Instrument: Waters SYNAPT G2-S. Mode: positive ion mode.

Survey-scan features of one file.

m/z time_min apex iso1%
277.140 4.45 6.6e2 -
357.184 4.45 4.8e2 -
103.955 4.45 2.7e2 -
451.151 4.51 1.3e3 -
233.150 4.51 9.4e2 -
297.165 4.57 1.8e3 -
271.203 4.57 9.0e2 -
253.193 4.57 5.7e2 -
125.060 4.57 5.0e2 -
193.131 4.57 4.7e2 -
215.141 4.57 1.8e2 -
291.119 4.65 2.0e3 -
273.107 4.65 1.6e3 -
457.200 4.65 1.3e3 -
231.135 4.65 1.1e3 -
187.147 4.65 4.2e2 -
205.157 4.65 2.5e2 -
131.961 4.65 2.5e2 -
165.089 4.70 1.5e3 -
218.926 4.70 1.2e3 -
158.960 4.70 8.7e2 -
166.084 4.70 8.1e2 -
209.938 4.70 7.6e2 -
102.013 4.70 4.7e2 -
222.958 4.70 1.8e2 -
191.141 4.78 1.9e3 -
163.074 4.78 1.8e3 -
373.142 4.78 9.2e2 -
167.916 4.78 7.8e2 -
245.892 4.78 7.0e2 -
356.240 4.78 4.8e2 -
250.898 4.78 3.9e2 -
309.935 4.78 3.4e2 -
117.959 4.78 3.3e2 -
194.928 4.78 3.0e2 -
126.971 4.84 1.1e3 -
236.937 4.84 8.9e2 -
289.143 4.84 8.6e2 -
307.113 4.84 5.7e2 -
114.971 4.84 5.2e2 -
116.974 4.84 5.2e2 -
187.125 4.84 5.0e2 -
166.958 4.84 4.3e2 -
213.921 4.84 2.9e2 -
259.092 4.84 2.5e2 -
138.055 4.84 2.1e2 -
197.907 4.84 1.8e2 -
143.958 4.84 1.7e2 -
391.131 4.92 1.6e3 -
223.168 4.92 6.4e2 -
181.931 4.92 4.9e2 -
138.988 4.92 3.9e2 -
265.142 4.98 2.0e3 -
151.074 4.98 1.9e3 -
289.102 4.98 1.3e3 -
180.101 4.98 1.2e3 -
247.131 4.98 1.2e3 -
427.152 4.98 1.0e3 -
263.126 4.98 6.8e2 -
184.883 4.98 4.0e2 -
213.107 4.98 3.7e2 -
111.968 4.98 2.7e2 -
385.142 5.03 2.0e3 -
179.105 5.03 8.8e2 -
179.064 5.03 4.7e2 -
229.153 5.03 3.2e2 -
207.063 5.03 2.9e2 -
135.991 5.03 2.5e2 -
124.087 5.03 2.3e2 -
268.909 5.11 1.3e3 -
141.958 5.11 9.1e2 -
151.921 5.11 8.0e2 -
245.076 5.11 6.1e2 -
287.090 5.11 5.6e2 -
156.041 5.11 4.6e2 -
269.908 5.11 3.8e2 -
279.862 5.11 3.0e2 -
170.995 5.11 2.2e2 -
271.203 5.17 2.1e3 -
299.198 5.17 2.0e3 -
429.168 5.17 1.9e3 -
318.225 5.17 1.3e3 -
253.193 5.17 1.2e3 -
317.209 5.17 1.0e3 -
161.095 5.17 8.9e2 -
173.132 5.17 7.7e2 -
192.948 5.17 4.2e2 -
145.929 5.17 3.7e2 -
347.108 5.17 3.0e2 -
149.022 5.17 2.9e2 -
235.167 5.25 1.8e3 -
190.932 5.25 1.7e3 -
217.157 5.25 1.6e3 -
208.942 5.25 9.7e2 -
287.097 5.25 6.0e2 -
370.220 5.25 5.9e2 -
286.919 5.25 4.3e2 -
179.916 5.25 3.5e2 -
307.858 5.25 2.5e2 -
159.080 5.25 2.3e2 -
144.991 5.30 1.1e3 -
136.930 5.30 9.4e2 -
401.112 5.30 3.1e2 -
130.966 5.38 9.8e2 -
331.206 5.38 9.0e2 -
133.064 5.38 8.4e2 -
117.934 5.38 7.9e2 -
116.950 5.38 3.6e2 -
110.975 5.38 2.5e2 -
287.914 5.38 2.4e2 -
280.095 5.38 2.4e2 -
255.209 5.44 2.1e3 -
287.124 5.44 8.1e2 -
142.965 5.44 5.9e2 -
316.210 5.44 5.8e2 -
301.075 5.44 4.0e2 -
193.915 5.44 3.0e2 -
445.142 5.44 1.8e2 -
163.074 5.50 1.4e3 -
441.205 5.50 1.0e3 -
237.932 5.58 6.7e2 -
214.916 5.58 4.6e2 -
110.008 5.58 4.4e2 -
461.139 5.58 3.6e2 -
101.939 5.58 3.5e2 -
174.126 5.58 2.5e2 -
195.135 5.63 2.1e3 -
407.163 5.63 2.1e3 23
345.181 5.63 7.8e2 -
220.110 5.63 3.0e2 -
345.185 5.71 8.9e2 -
377.157 5.71 8.3e2 -
231.099 5.77 2.0e3 -
221.116 5.77 1.5e3 -
311.144 5.77 1.4e3 -
167.070 5.77 5.8e2 -
149.059 5.77 5.1e2 -
425.138 5.85 2.1e3 -
199.146 5.85 1.8e3 -
143.085 5.85 1.5e3 -
283.149 5.85 8.8e2 -
467.185 5.91 2.1e3 -
155.085 5.91 1.9e3 -
227.141 5.91 1.8e3 -
141.069 5.91 1.8e3 -
213.126 5.91 1.7e3 -
235.167 5.91 1.7e3 -
225.108 5.91 1.6e3 -
157.100 5.91 1.6e3 -
165.069 5.91 1.3e3 -
169.100 5.91 1.2e3 -
236.167 5.91 1.2e3 -
129.068 5.91 1.2e3 -
205.084 5.91 1.1e3 -
197.131 5.91 1.0e3 -
211.146 5.91 9.7e2 -
239.125 5.91 8.7e2 -
207.110 5.91 6.2e2 -
181.100 5.91 6.1e2 -
289.141 5.91 3.6e2 -
435.158 5.97 2.1e3 -
187.110 5.97 2.1e3 -
385.143 5.97 2.0e3 -
180.101 5.97 1.3e3 -
505.199 5.97 1.3e3 -
410.265 5.97 1.1e3 -
245.116 5.97 9.4e2 -
337.160 5.97 8.1e2 -
363.176 6.05 2.2e3 -
427.154 6.05 1.8e3 -
177.162 6.05 1.6e3 -
433.179 6.05 1.1e3 -
107.085 6.11 2.1e3 -
128.061 6.11 1.9e3 -
251.178 6.11 1.6e3 -
499.210 6.11 1.6e3 -
203.142 6.11 1.4e3 -
217.157 6.11 1.2e3 -
121.064 6.11 1.1e3 -
159.079 6.11 8.0e2 -
243.136 6.11 6.8e2 -
297.219 6.19 2.2e3 -
478.259 6.19 2.0e3 -
472.153 6.19 1.9e3 -
527.240 6.19 1.8e3 -
219.136 6.19 1.7e3 -
572.298 6.19 1.7e3 -
109.101 6.19 1.7e3 -
297.180 6.19 1.4e3 -
185.115 6.19 9.2e2 -
239.087 6.19 6.4e2 -
261.146 6.25 2.0e3 -
397.251 6.25 1.7e3 -
429.168 6.25 1.6e3 -
241.193 6.25 1.6e3 -
325.125 6.25 1.6e3 -
319.159 6.25 1.4e3 -
239.162 6.25 1.3e3 -
393.223 6.25 1.2e3 -
281.135 6.25 1.2e3 -
